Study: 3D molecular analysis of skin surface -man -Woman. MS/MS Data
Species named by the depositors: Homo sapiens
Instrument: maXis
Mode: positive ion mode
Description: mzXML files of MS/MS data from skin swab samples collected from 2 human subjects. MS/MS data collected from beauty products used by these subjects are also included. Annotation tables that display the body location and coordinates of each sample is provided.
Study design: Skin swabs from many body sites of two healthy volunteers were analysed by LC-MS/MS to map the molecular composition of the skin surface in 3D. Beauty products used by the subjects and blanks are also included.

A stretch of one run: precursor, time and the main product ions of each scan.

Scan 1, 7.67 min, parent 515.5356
-----
'163.065': 0.72
'184.882': 0.62
'207.111': 1.00
'242.928': 0.83
'296.911': 0.68
'314.989': 0.62
'354.029': 0.68
'381.300': 0.70
'448.513': 0.60
'513.266': 0.62
-----

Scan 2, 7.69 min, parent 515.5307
-----
'209.179': 0.92
'276.156': 0.86
'278.705': 0.86
'309.978': 0.80
'310.009': 0.78
'311.310': 0.92
'334.916': 0.88
'381.288': 1.00
'408.907': 0.88
'513.351': 0.78
-----

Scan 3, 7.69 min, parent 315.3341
-----
'184.228': 0.20
'229.992': 0.28
'233.157': 0.30
'233.257': 0.56
'243.850': 0.21
'245.060': 0.33
'313.188': 0.41
'313.220': 1.00
-----

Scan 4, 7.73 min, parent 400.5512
-----
'131.962': 0.86
'136.066': 0.86
'211.757': 0.95
'218.098': 0.80
'229.067': 0.95
'309.915': 0.91
'338.381': 0.86
'340.963': 0.82
'372.221': 1.00
'398.390': 0.95
-----

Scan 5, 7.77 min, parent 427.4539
-----
'127.109': 0.35
'135.112': 0.20
'221.209': 0.21
'284.072': 0.18
'288.912': 0.20
'313.209': 0.28
'344.917': 0.18
'362.193': 0.33
'414.244': 0.16
'425.285': 1.00
-----

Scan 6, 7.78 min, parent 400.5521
-----
'167.171': 0.34
'283.261': 0.41
'316.171': 0.36
'338.982': 0.37
'352.403': 0.34
'358.149': 0.40
'372.240': 0.41
'382.400': 1.00
'383.418': 0.31
'398.300': 0.83
-----

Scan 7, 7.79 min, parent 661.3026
-----
'133.089': 0.51
'581.859': 0.39
'611.539': 0.47
'616.713': 0.37
'617.379': 0.40
'628.912': 0.67
'629.422': 1.00
'646.206': 0.36
'649.391': 0.35
'659.705': 0.38
-----

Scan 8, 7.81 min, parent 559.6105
-----
'184.875': 0.75
'301.209': 0.83
'302.219': 0.77
'355.293': 0.73
'358.993': 0.68
'404.298': 0.75
'421.231': 0.83
'471.174': 0.68
'521.349': 0.73
'528.872': 1.00
-----

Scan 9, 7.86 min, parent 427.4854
-----
'168.964': 0.66
'174.873': 1.00
'226.955': 0.79
'311.292': 0.74
'359.034': 0.77
'360.683': 0.75
'377.355': 0.74
'386.270': 0.75
'424.786': 0.85
'425.290': 0.98
-----

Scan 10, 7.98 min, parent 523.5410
-----
'182.888': 0.70
'277.215': 0.75
'391.221': 0.68
'408.911': 0.86
'452.314': 1.00
'452.826': 0.91
'482.758': 0.67
'499.306': 0.84
'521.341': 0.98
'521.798': 0.82
-----

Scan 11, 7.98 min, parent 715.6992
-----
'262.121': 0.72
'325.210': 0.79
'406.240': 0.67
'445.816': 0.66
'593.642': 0.73
'636.575': 0.78
'678.205': 1.00
'679.926': 0.93
'694.190': 0.78
'713.851': 0.99
-----

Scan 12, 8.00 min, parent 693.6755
-----
'265.988': 0.61
'311.297': 0.62
'336.951': 0.66
'339.289': 0.65
'598.578': 0.89
'603.867': 0.66
'668.364': 0.63
'684.724': 0.67
'691.449': 0.77
'691.496': 1.00
-----

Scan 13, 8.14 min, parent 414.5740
-----
'183.028': 0.63
'251.828': 0.80
'304.974': 0.71
'317.772': 0.63
'334.076': 0.56
'352.392': 0.58
'358.243': 0.68
'396.424': 1.00
'397.427': 0.71
'412.308': 0.66
-----

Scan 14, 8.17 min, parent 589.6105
-----
'134.996': 0.72
'270.984': 0.67
'352.986': 0.75
'382.904': 0.73
'456.838': 0.89
'495.818': 0.80
'518.975': 0.70
'522.294': 1.00
'571.176': 0.72
'588.033': 0.73
-----

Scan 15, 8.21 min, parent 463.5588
-----
'148.974': 0.70
'177.119': 0.78
'179.068': 0.87
'194.234': 1.00
'200.096': 0.81
'242.925': 0.89
'313.315': 0.87
'317.889': 0.89
'347.786': 0.81
'357.336': 0.98
-----

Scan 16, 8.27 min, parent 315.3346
-----
'251.005': 0.16
'313.128': 1.00
'313.203': 1.00
'313.241': 0.55
-----

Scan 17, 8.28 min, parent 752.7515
-----
'135.003': 0.65
'158.964': 0.69
'370.338': 0.65
'720.229': 0.78
'729.685': 0.68
'740.929': 0.70
'748.564': 0.89
'749.983': 0.95
'750.525': 1.00
'751.032': 0.64
-----

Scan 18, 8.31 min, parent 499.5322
-----
'195.084': 0.69
'226.952': 1.00
'230.956': 0.60
'293.121': 0.72
'420.385': 0.58
'427.806': 0.63
'428.317': 0.63
'496.659': 0.71
'496.814': 0.60
'497.309': 0.69
-----

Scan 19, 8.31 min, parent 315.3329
-----
'174.082': 0.75
'194.184': 1.00
'213.151': 0.47
'245.057': 0.53
'245.097': 0.98
'247.020': 0.62
'257.199': 0.89
'269.867': 0.71
'288.949': 0.75
'313.233': 0.62
-----

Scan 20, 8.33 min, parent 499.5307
-----
'91.923': 0.75
'140.074': 0.72
'163.024': 0.57
'226.955': 0.56
'468.276': 0.56
'480.308': 0.82
'496.842': 0.68
'497.161': 0.57
'497.350': 1.00
'497.427': 0.60
-----

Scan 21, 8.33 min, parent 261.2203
-----
'173.104': 0.08
'203.066': 0.39
'222.024': 0.48
'259.079': 1.00
'259.124': 0.39
'259.159': 0.51
-----

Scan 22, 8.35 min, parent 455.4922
-----
'185.183': 0.90
'261.146': 0.82
'280.832': 0.73
'308.162': 0.94
'320.883': 0.90
'324.744': 0.92
'352.881': 0.92
'362.898': 0.71
'453.221': 0.61
'453.297': 1.00
-----

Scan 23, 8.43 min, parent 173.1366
-----
'89.954': 0.78
'136.083': 1.00
'157.074': 0.84
'161.114': 0.74
-----

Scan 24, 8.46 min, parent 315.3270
-----
'92.021': 0.89
'136.034': 0.36
'167.926': 0.40
'200.124': 0.69
'234.889': 0.84
'237.991': 0.24
'263.072': 0.84
'288.354': 0.40
'311.760': 0.40
'313.203': 1.00
-----

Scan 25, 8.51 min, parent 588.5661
-----
'134.996': 0.28
'252.871': 0.33
'345.238': 0.28
'376.266': 0.31
'449.926': 0.32
'553.383': 0.30
'554.366': 0.53
'554.866': 1.00
'555.362': 0.46
'555.880': 0.29
-----

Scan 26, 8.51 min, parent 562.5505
-----
'205.129': 0.70
'355.945': 0.49
'413.264': 0.49
'430.908': 1.00
'437.249': 0.49
'531.831': 0.54
'532.357': 0.83
'542.618': 0.60
'560.341': 0.71
'560.827': 0.52
-----

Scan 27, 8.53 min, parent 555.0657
-----
'142.938': 0.70
'270.980': 0.84
'378.911': 0.83
'430.912': 0.75
'503.566': 0.79
'513.960': 0.76
'515.540': 0.87
'524.356': 0.70
'547.646': 1.00
'552.645': 0.71
-----

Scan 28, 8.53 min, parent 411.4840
-----
'275.205': 0.75
'281.119': 0.85
'286.954': 0.73
'371.166': 0.51
'396.296': 0.71
'396.426': 1.00
'404.462': 0.69
'409.213': 0.78
'409.326': 0.80
-----

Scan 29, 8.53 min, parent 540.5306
-----
'125.838': 0.64
'135.003': 0.65
'171.793': 0.68
'199.205': 0.64
'368.969': 0.64
'377.217': 0.61
'406.954': 0.64
'489.397': 0.71
'510.347': 1.00
'521.335': 0.78
-----

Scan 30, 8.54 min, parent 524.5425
-----
'130.039': 0.48
'171.139': 0.48
'226.958': 0.47
'232.128': 0.56
'358.258': 0.47
'434.845': 0.51
'439.158': 0.46
'488.327': 1.00
'489.335': 0.50
'522.597': 0.84
-----
